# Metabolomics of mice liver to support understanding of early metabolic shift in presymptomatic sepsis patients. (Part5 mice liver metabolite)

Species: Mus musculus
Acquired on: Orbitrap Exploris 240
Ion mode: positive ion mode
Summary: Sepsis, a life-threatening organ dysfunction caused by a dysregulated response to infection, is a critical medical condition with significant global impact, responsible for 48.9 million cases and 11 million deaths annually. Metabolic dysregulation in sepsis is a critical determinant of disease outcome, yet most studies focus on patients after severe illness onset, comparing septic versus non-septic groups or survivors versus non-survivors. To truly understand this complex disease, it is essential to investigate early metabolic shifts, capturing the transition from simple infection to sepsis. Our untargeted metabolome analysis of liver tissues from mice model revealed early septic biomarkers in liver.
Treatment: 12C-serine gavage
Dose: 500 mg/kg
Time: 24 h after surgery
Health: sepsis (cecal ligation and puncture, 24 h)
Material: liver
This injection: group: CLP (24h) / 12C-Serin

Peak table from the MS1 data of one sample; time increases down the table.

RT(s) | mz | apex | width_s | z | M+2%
845 | 654.259 | 5.9e5 | 46 | - | -
845 | 671.236 | 7.8e4 | 33 | - | -
845 | 600.698 | 7.2e4 | 19 | - | -
846 | 172.170 | 8.1e4 | 16 | - | -
846 | 518.812 | 7.8e4 | 31 | - | -
846 | 143.070 | 5.6e4 | 5 | - | -
847 | 579.361 | 9.3e4 | 30 | - | -
847 | 350.326 | 7.1e4 | 23 | - | -
847 | 253.143 | 6.7e4 | 16 | - | -
847 | 655.262 | 1.6e5 | 42 | - | -
847 | 347.316 | 1.6e5 | 7 | - | -
847 | 518.369 | 9.5e4 | 9 | - | -
847 | 246.862 | 6.1e4 | 13 | - | -
848 | 359.243 | 8.9e4 | 39 | - | -
848 | 337.272 | 8.8e4 | 35 | - | -
848 | 684.203 | 7.3e4 | 45 | - | -
848 | 469.296 | 7.1e4 | 15 | - | -
848 | 347.125 | 6.4e4 | 7 | - | -
848 | 623.389 | 5.8e4 | 5 | - | -
848 | 130.123 | 5.7e4 | 7 | - | -
848 | 608.385 | 5.6e4 | 5 | - | -
849 | 294.920 | 6.8e5 | 3 | - | -
849 | 507.794 | 4.6e5 | 3 | - | -
849 | 469.799 | 4.4e5 | 3 | - | -
849 | 521.773 | 4.2e5 | 3 | - | -
849 | 502.839 | 2.4e5 | 8 | - | -
849 | 364.342 | 1.4e5 | 8 | - | -
849 | 650.307 | 1.2e5 | 50 | - | -
849 | 565.855 | 8.3e4 | 5 | - | -
849 | 380.337 | 7.5e4 | 28 | - | -
849 | 337.932 | 7.3e4 | 27 | - | -
849 | 609.881 | 7.1e4 | 6 | - | -
849 | 177.956 | 6.3e4 | 4 | - | -
849 | 439.379 | 6.0e4 | 5 | - | -
849 | 297.279 | 2.0e5 | 9 | - | -
849 | 848.516 | 6.6e4 | 8 | - | -
849 | 481.890 | 6.4e4 | 19 | - | -
849 | 184.133 | 5.4e4 | 7 | - | -
849 | 532.710 | 5.4e4 | 5 | - | -
850 | 139.075 | 8.1e4 | 41 | - | -
